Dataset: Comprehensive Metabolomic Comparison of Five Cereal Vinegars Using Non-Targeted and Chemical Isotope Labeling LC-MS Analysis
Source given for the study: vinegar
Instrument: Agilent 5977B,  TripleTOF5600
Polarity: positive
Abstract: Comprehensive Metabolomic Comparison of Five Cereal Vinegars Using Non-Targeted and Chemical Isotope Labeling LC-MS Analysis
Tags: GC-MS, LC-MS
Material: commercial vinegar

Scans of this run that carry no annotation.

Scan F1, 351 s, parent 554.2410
Mass | int
--- | ---
86.094 | 6
146.060 | 6
183.092 | 24
229.097 | 100
243.133 | 11
244.131 | 5
311.125 | 10
311.170 | 4
312.103 | 21
312.124 | 8
462.151 | 20

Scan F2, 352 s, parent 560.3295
Mass | int
--- | ---
86.095 | 9
87.057 | 8
173.128 | 100
183.081 | 6
201.122 | 87
229.101 | 11
231.159 | 5
300.200 | 7
318.105 | 6
318.166 | 6
318.194 | 33
318.204 | 5
318.215 | 31

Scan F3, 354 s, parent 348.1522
Mass | int
--- | ---
72.084 | 26
105.061 | 24
137.056 | 41
138.055 | 100
154.057 | 86
186.051 | 42
188.116 | 32
198.086 | 87
205.134 | 33
216.097 | 34
216.119 | 45
245.129 | 36
251.085 | 25
251.098 | 79
258.078 | 75
306.089 | 41
307.251 | 41
330.145 | 98

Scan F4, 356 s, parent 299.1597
Mass | int
--- | ---
70.067 | 67
84.045 | 26
110.069 | 6
116.072 | 13
125.069 | 9
149.109 | 6
156.146 | 6
167.118 | 10
181.094 | 72
209.091 | 100
227.100 | 23
239.148 | 5
250.979 | 17
253.086 | 5
267.013 | 18
281.052 | 7
281.146 | 47
283.044 | 29

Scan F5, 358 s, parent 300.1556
Mass | int
--- | ---
70.068 | 10
72.084 | 8
84.046 | 56
84.083 | 6
86.097 | 100
96.041 | 12
113.073 | 10
132.100 | 40
141.066 | 26
143.117 | 27
144.102 | 33
169.058 | 29
182.094 | 4
189.125 | 24
201.127 | 16
268.015 | 5
282.035 | 6
284.062 | 6

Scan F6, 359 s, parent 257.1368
Mass | int
--- | ---
91.056 | 22
92.058 | 22
129.061 | 11
139.057 | 17
139.122 | 8
140.051 | 24
143.043 | 11
144.057 | 9
165.059 | 9
166.066 | 39
167.065 | 11
192.069 | 71
193.080 | 42
221.070 | 100
222.095 | 13
239.082 | 46
240.107 | 15
240.120 | 20

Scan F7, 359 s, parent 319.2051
Mass | int
--- | ---
55.060 | 11
60.047 | 23
72.082 | 60
73.086 | 22
86.099 | 24
87.057 | 11
87.100 | 13
115.092 | 19
144.104 | 11
159.081 | 10
159.114 | 94
160.117 | 100
173.131 | 10
174.132 | 12
187.106 | 15
188.111 | 15
217.084 | 11
301.122 | 15

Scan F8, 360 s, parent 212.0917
Mass | int
--- | ---
56.969 | 12
70.067 | 18
84.083 | 5
95.051 | 26
113.058 | 6
134.895 | 6
166.091 | 100
179.001 | 14
194.020 | 7

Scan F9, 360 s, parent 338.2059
Mass | int
--- | ---
70.068 | 58
98.057 | 5
98.065 | 10
144.098 | 50
144.110 | 25
153.054 | 12
192.095 | 4
227.074 | 10
239.101 | 72
241.160 | 100
280.135 | 11
281.046 | 16
293.149 | 22
297.062 | 22
310.139 | 17
338.207 | 33

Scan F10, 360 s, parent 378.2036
Mass | int
--- | ---
56.053 | 20
70.069 | 52
74.058 | 19
120.081 | 33
136.079 | 39
138.096 | 22
155.069 | 19
155.114 | 23
183.106 | 36
219.099 | 31
219.116 | 100
232.114 | 23
245.121 | 29
247.112 | 18
275.173 | 37
301.086 | 33
306.114 | 20
314.202 | 40

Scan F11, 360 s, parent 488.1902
Mass | int
--- | ---
96.044 | 5
108.045 | 5
122.094 | 5
131.050 | 5
150.092 | 12
244.096 | 44
245.093 | 4
245.104 | 13
245.128 | 100

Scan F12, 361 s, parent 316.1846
Mass | int
--- | ---
72.085 | 52
86.100 | 11
141.075 | 8
144.055 | 10
156.081 | 24
166.065 | 39
167.068 | 24
167.078 | 17
168.083 | 20
183.060 | 9
184.077 | 98
185.084 | 100
216.101 | 60
224.101 | 13
242.089 | 17
284.135 | 41
285.133 | 95
298.162 | 22
